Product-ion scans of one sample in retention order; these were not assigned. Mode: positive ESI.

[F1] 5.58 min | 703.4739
mz,intensity
138.028,141
153.050,162
223.063,632
266.998,153
281.051,501
297.081,176
311.147,140
335.219,173
355.068,750
371.100,534
407.240,273
418.269,152
423.232,139
429.089,891
445.255,173
451.263,142
463.264,638
487.269,270
503.263,167
503.300,233
557.344,369
573.375,197
575.356,502
597.372,393
615.387,898
667.447,165
685.464,292
703.473,999

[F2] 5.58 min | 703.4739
mz,intensity
73.046,963
83.048,127
94.003,169
108.087,120
138.029,153
147.065,261
207.032,376
223.063,390
247.130,155
265.020,131
266.997,352
281.051,446
309.164,119
335.217,149
341.017,226
351.175,150
355.071,999
389.194,143
445.259,252
445.290,135
458.299,132
473.283,145
475.262,124
487.266,341
491.296,203
527.293,182
575.355,247
615.385,153

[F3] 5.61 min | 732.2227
mz,intensity
46.065,442
223.063,46
297.079,85
299.063,46
355.067,203
371.101,177
372.103,50
445.118,53
447.098,143
521.122,72
570.509,999
570.731,50
571.510,56
671.431,41
732.223,576

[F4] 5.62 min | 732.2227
mz,intensity
40.960,48
46.065,999
223.064,176
281.054,66
283.026,61
297.084,67
314.265,57
355.071,371
371.100,218
429.088,104
503.103,52
521.123,51
534.490,130
547.323,66
552.498,528
570.508,947
604.386,55
732.221,62

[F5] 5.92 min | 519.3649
mz,intensity
57.069,994
60.042,125
130.064,103
131.083,287
158.061,620
207.098,940
275.992,999
276.079,51
316.189,142
415.409,364

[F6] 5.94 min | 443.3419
mz,intensity
95.085,193
109.100,139
159.091,988
159.140,42
160.076,999
160.112,44
177.102,646
413.737,57
425.352,402
426.364,54

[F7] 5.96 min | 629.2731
mz,intensity
73.046,999
74.048,148
147.064,82
150.045,52
207.031,394
208.031,157
209.028,48
221.085,51
223.062,248
224.065,107
266.999,539
267.999,407
268.997,53
281.050,365
282.053,416
283.045,43
325.985,41
341.018,159
342.017,64
355.069,218
356.070,337
357.067,49
527.205,47
629.272,833

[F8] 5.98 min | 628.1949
mz,intensity
73.046,59
223.064,311
266.999,93
281.051,155
297.082,123
341.018,132
355.070,999
356.070,69
371.101,733
372.103,40
429.089,201
445.120,114

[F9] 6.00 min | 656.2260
mz,intensity
46.065,814
223.063,47
371.101,178
445.120,36
623.283,34
656.227,999

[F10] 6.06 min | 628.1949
mz,intensity
45.014,54
73.047,999
207.032,459
210.013,56
223.063,370
267.000,743
281.050,561
282.057,86
324.985,62
341.016,198
355.069,225
399.005,41
400.984,46

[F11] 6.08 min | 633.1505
mz,intensity
79.036,273
79.082,23
83.083,220
83.113,21
285.815,73
351.184,19
377.018,103
434.089,173
629.831,65
630.093,17
630.708,57
633.149,999

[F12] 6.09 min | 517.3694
mz,intensity
57.033,30
125.094,111
125.117,18
125.138,7
139.034,106
139.112,92
139.153,8
139.168,12
141.904,19
142.077,71
142.104,9
186.225,159
193.080,34
240.081,22
264.752,8
264.918,11
287.149,23
329.032,16
349.331,14
377.306,14
489.352,90
499.369,114
499.423,16
517.371,999

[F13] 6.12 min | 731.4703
mz,intensity
325.237,150
407.241,678
408.243,33
731.469,999

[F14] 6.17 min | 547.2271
mz,intensity
73.046,147
118.997,58
121.013,74
177.075,105
179.001,94
193.016,335
207.030,87
223.064,851
233.140,183
235.061,54
252.982,57
253.020,203
266.999,142
267.035,213
281.051,289
298.089,60
307.158,999
309.082,165
323.099,75
355.072,435
356.065,71
371.100,97
381.179,102

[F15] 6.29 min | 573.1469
mz,intensity
60.052,49
73.047,370
75.044,417
75.084,21
90.044,239
134.981,488
209.032,115
225.067,493
225.140,29
284.060,92
369.428,25
525.122,151
527.355,168
527.536,70
573.149,999

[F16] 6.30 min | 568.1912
mz,intensity
73.046,115
147.066,122
163.057,48
207.034,55
221.084,80
223.063,381
237.079,589
266.998,132
281.051,866
297.083,229
341.017,125
355.070,999
356.073,65
371.101,537
415.035,280
429.088,84
503.107,127

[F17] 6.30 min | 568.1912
mz,intensity
73.047,979
147.065,306
207.032,508
207.066,120
223.063,141
237.079,959
265.019,147
266.999,445
281.051,999
282.053,49
326.967,145
341.019,44
355.070,140

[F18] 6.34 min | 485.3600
mz,intensity
186.218,480
485.360,999

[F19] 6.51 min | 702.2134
mz,intensity
73.047,999
147.065,203
149.044,48
207.032,531
208.034,48
221.084,58
223.063,466
267.000,861
281.051,649
282.053,70
324.985,76
341.018,757
355.069,729
356.070,88

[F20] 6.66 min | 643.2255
mz,intensity
57.069,41
73.046,94
73.070,8
81.067,8
140.078,26
226.141,9
308.156,5
331.199,6
387.213,35
468.380,33
479.277,19
505.764,12
627.803,11
639.377,10
643.227,999

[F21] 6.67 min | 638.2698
mz,intensity
193.015,50
223.064,475
267.000,122
281.052,192
297.081,159
307.158,495
309.084,100
355.071,999
356.069,73
371.101,539
381.175,118
429.089,53
439.165,110
445.122,73
455.194,232

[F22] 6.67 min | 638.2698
mz,intensity
73.046,999
101.078,80
119.033,72
133.049,67
147.065,109
179.000,311
193.016,665
194.014,52
195.033,73
207.033,352
223.063,287
224.069,54
235.063,78
236.063,47
248.989,64
249.079,56
250.969,76
252.983,237
253.021,481
266.999,527
267.037,193
268.035,41
281.052,410
307.159,318
308.160,63
339.039,68
341.018,122
355.071,301

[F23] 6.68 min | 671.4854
mz,intensity
79.017,109
81.067,197
85.063,109
185.118,87
195.097,166
207.098,337
211.056,168
223.131,170
263.158,165
263.238,200
307.150,299
317.211,87
319.152,141
335.213,154
337.271,104
361.199,445
391.247,288
405.259,96
417.264,142
431.277,748
445.288,210
487.343,264
543.368,781
544.368,240
583.395,999
584.399,105
611.468,98
653.466,135

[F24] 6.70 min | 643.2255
mz,intensity
85.064,267
93.070,319
93.097,30
93.112,17
227.129,131
265.213,96
273.785,82
331.188,299
387.213,122
473.010,23
473.142,47
643.226,999

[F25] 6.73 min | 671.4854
mz,intensity
102.091,49
111.043,44
119.085,405
120.089,362
158.961,69
279.118,54
335.147,66
435.233,43
540.673,72
542.359,49
542.397,129
543.366,999
544.362,98
558.381,76
560.360,52
584.118,41
653.471,84
654.441,294
671.485,583

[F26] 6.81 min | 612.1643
mz,intensity
73.047,49
207.031,83
223.064,86
281.052,447
297.082,999
299.059,92
355.070,596
355.914,48
356.068,41
371.102,531
373.080,63
577.484,52
595.138,319
596.142,46
612.163,734

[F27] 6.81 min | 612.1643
mz,intensity
58.023,67
102.090,66
221.083,64
223.063,401
224.062,58
257.241,64
266.999,81
281.051,980
297.084,479
355.070,999
355.422,51
356.073,83
371.103,133
474.999,44

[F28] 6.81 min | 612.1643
mz,intensity
73.046,249
147.065,164
207.032,395
223.064,292
265.020,85
267.000,260
281.052,999
281.138,45
282.054,48
355.071,277
356.070,63
400.987,49

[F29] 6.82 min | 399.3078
mz,intensity
45.942,314
45.954,56
109.378,999
260.359,90
399.313,282

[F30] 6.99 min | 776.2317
mz,intensity
73.047,233
134.089,83
149.045,50
221.085,40
266.998,66
281.052,302
297.082,150
341.019,60
355.070,719
356.074,60
371.100,999
372.109,66
429.090,267
445.121,708
446.121,106
503.103,152
519.138,126
531.399,40

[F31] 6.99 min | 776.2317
mz,intensity
73.046,693
207.031,76
223.064,329
266.998,908
281.050,805
328.239,78
341.018,433
341.189,164
355.070,999
355.780,44
356.014,80
356.155,59
429.092,149

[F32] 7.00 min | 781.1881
mz,intensity
74.052,90
87.045,69
571.398,59
607.308,116
607.349,26
777.320,35
777.493,21
777.628,25
778.970,121
779.094,9
781.184,999

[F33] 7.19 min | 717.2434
mz,intensity
186.220,170
196.085,28
305.272,35
449.031,16
589.134,41
632.488,74
699.519,30
713.370,13
717.242,999

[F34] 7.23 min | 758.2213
mz,intensity
73.046,168
221.082,111
281.052,752
299.251,71
341.016,122
355.068,291
369.119,146
372.099,72
415.037,226
429.091,530
430.081,46
446.124,61
475.000,40
488.077,69
503.109,999
758.221,734

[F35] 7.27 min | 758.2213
mz,intensity
102.090,88
117.090,93
147.066,232
207.034,91
221.085,390
222.085,97
281.051,996
295.099,71
341.018,475
341.063,49
355.069,219
356.069,96
369.121,51
415.037,102
419.496,49
429.090,479
430.084,125
475.008,109
490.059,45
503.108,772
519.136,46
758.222,999

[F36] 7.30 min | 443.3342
mz,intensity
72.878,7
97.094,176
97.115,25
168.211,7
443.337,999

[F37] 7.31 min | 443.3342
mz,intensity
261.130,107
443.334,999

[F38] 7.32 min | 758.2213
mz,intensity
42.999,71
73.047,347
147.064,216
207.031,47
221.083,164
266.998,120
281.051,999
326.961,65
341.017,319
342.719,59
355.069,164
415.036,113
475.004,49

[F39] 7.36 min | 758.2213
mz,intensity
73.046,57
221.082,76
281.051,999
282.055,62
295.103,142
341.014,204
341.083,46
342.206,41
355.067,253
415.031,122
429.087,596
430.088,48
503.108,462
504.107,116
758.222,762

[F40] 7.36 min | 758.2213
mz,intensity
45.015,157
73.046,626
147.064,632
148.066,44
207.032,230
221.085,342
266.999,119
281.052,999
326.966,277
341.018,700
355.072,427
415.034,101
429.083,74
497.274,105
661.627,41

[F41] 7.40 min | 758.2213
mz,intensity
147.065,67
221.083,102
281.051,720
281.114,35
282.055,58
295.105,74
296.108,70
326.961,32
355.073,122
415.039,110
429.088,427
445.120,34
503.109,450
504.273,34
602.363,38
637.090,37
758.218,999

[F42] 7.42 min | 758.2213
mz,intensity
221.083,263
266.998,49
281.050,993
281.114,50
281.244,111
282.056,85
295.098,69
341.015,165
355.070,260
369.119,82
415.033,137
429.088,316
430.123,50
499.804,55
503.107,840
504.110,72
758.224,999

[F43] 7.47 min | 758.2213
mz,intensity
207.033,133
221.083,413
266.996,218
281.052,999
282.050,79
282.066,73
341.019,306
355.070,287
415.034,40
429.089,959
429.658,66
489.043,48
503.108,797
504.103,77
563.036,93
563.078,109
709.605,72
758.223,819

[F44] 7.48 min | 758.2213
mz,intensity
41.036,40
73.045,90
147.065,999
147.115,45
149.043,60
181.023,58
207.033,84
221.083,252
221.272,42
265.019,137
281.052,797
324.986,48
326.967,128
341.019,570
355.070,228
400.984,246
415.035,181
429.086,110

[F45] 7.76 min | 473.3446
mz,intensity
186.224,199
473.343,999

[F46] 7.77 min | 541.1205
mz,intensity
45.032,93
186.219,808
267.017,999
267.064,50
282.056,986
282.089,168
282.176,42
541.123,865

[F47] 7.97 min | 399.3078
mz,intensity
112.937,331
176.788,73
322.725,28
399.302,999

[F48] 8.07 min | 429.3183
mz,intensity
333.384,293
426.548,92
429.323,999

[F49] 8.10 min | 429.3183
mz,intensity
125.590,116
429.320,999

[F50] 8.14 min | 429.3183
mz,intensity
429.319,999
429.400,26

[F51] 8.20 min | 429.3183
mz,intensity
185.889,198
277.114,129
429.323,999

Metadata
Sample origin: Thapsia garganica
Preparation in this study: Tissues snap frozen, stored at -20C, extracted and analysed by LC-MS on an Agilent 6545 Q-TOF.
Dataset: Thapsia Chemical Defense
MassIVE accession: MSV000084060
